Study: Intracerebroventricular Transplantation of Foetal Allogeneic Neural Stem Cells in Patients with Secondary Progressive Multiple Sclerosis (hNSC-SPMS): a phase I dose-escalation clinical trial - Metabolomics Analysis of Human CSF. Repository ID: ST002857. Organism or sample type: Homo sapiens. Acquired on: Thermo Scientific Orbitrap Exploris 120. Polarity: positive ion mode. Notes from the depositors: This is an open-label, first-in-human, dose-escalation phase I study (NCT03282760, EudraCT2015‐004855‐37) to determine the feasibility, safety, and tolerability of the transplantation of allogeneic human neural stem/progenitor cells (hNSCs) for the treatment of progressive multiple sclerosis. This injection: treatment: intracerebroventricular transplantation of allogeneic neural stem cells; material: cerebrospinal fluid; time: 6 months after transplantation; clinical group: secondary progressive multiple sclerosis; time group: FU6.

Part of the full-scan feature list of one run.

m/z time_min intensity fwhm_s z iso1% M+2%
114.5258 0.02 3.9e4 2 - - -
138.9801 0.03 6.1e4 7 - - -
138.4800 0.03 1.4e5 4 - - -
172.0055 0.04 6.9e4 8 - - -
508.1888 0.04 6.9e4 7 - - -
105.5200 0.04 1.5e5 2 - - -
183.9856 0.04 9.3e4 6 - - -
112.5279 0.05 4.9e5 8 - - -
108.0151 0.05 1.1e5 5 - - -
152.9949 0.05 8.8e4 6 - - -
170.4880 0.05 7.8e4 6 - - -
200.9957 0.05 5.9e4 5 - - -
87.5052 0.05 5.9e4 2 - - -
89.0109 0.05 5.2e4 6 - - -
78.5002 0.05 5.2e4 2 - - -
119.5174 0.05 4.8e4 6 - - -
101.0198 0.05 4.4e4 5 - - -
154.9669 0.05 2.3e5 5 - - -
167.9985 0.05 2.2e5 7 - - -
107.0199 0.05 1.5e5 3 - - -
140.9618 0.05 1.2e5 8 - - -
305.8994 0.05 1.2e5 4 - - -
201.9909 0.05 1.1e5 6 - - -
142.9591 0.05 1.1e5 4 - - -
304.8916 0.05 1.0e5 6 - - -
119.0294 0.05 9.7e4 3 - - -
98.0162 0.05 9.2e4 4 - - -
110.5188 0.05 8.1e4 5 - - -
285.8935 0.05 7.3e4 4 - - -
149.9880 0.05 6.9e4 6 - - -
86.5057 0.05 6.5e4 5 - - -
179.4932 0.05 5.4e4 5 - - -
177.9796 0.05 4.9e4 4 - - -
193.9891 0.05 4.6e4 5 - - -
73.0647 0.05 4.1e4 8 - - -
287.8888 0.06 4.6e5 4 1 6 6
126.9721 0.06 3.5e5 6 - - -
90.0071 0.06 2.8e5 6 - - -
102.1279 0.06 2.7e5 7 - - -
448.2906 0.06 2.7e5 6 1 23 -
180.9898 0.06 2.5e5 7 - - -
111.9685 0.06 2.1e5 8 - - -
259.8943 0.06 1.2e5 6 - - -
582.2076 0.06 9.3e4 7 1 41 29
86.0064 0.06 8.7e4 4 - - -
77.0011 0.06 5.9e4 6 - - -
264.8728 0.06 4.5e4 4 - - -
300.0551 0.06 4.4e4 7 - - -
68.9935 0.06 6.5e5 4 - - -
160.9643 0.06 1.4e5 7 - - -
105.0164 0.06 1.3e5 6 - - -
116.5243 0.06 1.3e5 5 - - -
188.0005 0.06 1.2e5 6 - - -
110.5205 0.06 1.2e5 6 - - -
200.0005 0.06 1.0e5 7 - - -
114.9643 0.06 9.8e4 6 - - -
328.9155 0.06 9.6e4 4 - - -
456.1682 0.06 7.6e4 6 - - -
155.9745 0.06 7.5e4 7 - - -
178.9749 0.06 7.0e4 7 - - -
201.9725 0.06 6.1e4 5 - - -
259.0285 0.06 4.6e4 6 - - -
92.5036 0.06 4.2e4 10 - - -
110.5219 0.07 4.7e5 7 - - -
195.9934 0.07 3.1e5 8 - - -
109.0226 0.07 3.0e5 7 - - -
139.9634 0.07 2.8e5 6 - - -
105.5201 0.07 1.6e5 5 - - -
157.9738 0.07 1.1e5 6 - - -
235.9598 0.07 6.1e4 4 - - -
247.9433 0.07 5.1e4 6 - - -
129.9790 0.07 5.1e4 6 - - -
191.0013 0.07 5.0e4 5 - - -
160.9696 0.07 4.9e4 6 - - -
90.0054 0.07 1.6e5 4 - - -
107.0199 0.07 1.5e5 5 - - -
125.9643 0.07 6.0e4 6 - - -
239.9954 0.07 5.2e4 7 - - -
318.8866 0.08 5.8e4 6 - - -
97.9690 0.08 5.6e4 5 - - -
656.2267 0.08 5.3e4 7 1 54 -
111.5302 0.08 4.4e4 6 - - -
196.9936 0.08 4.0e4 5 - - -
101.0118 0.08 1.1e5 5 - - -
119.0295 0.08 9.3e4 2 - - -
331.9156 0.08 6.5e4 9 - - -
191.9621 0.08 5.4e4 5 - - -
107.5175 0.08 5.3e4 4 - - -
333.0473 0.08 4.4e4 8 - - -
87.5056 0.08 4.9e4 3 - - -
188.9785 0.08 4.3e4 18 - - -
294.8628 0.08 4.1e4 18 - - -
117.5302 0.09 6.6e4 6 - - -
68.9935 0.09 4.3e5 3 - - -
181.9959 0.10 6.7e4 3 - - -
87.5057 0.10 4.5e4 2 - - -
165.9829 0.10 9.2e4 16 - - -
90.5071 0.11 6.9e5 16 - - -
101.0117 0.12 7.2e4 5 - - -
114.0167 0.14 3.9e4 2 - - -
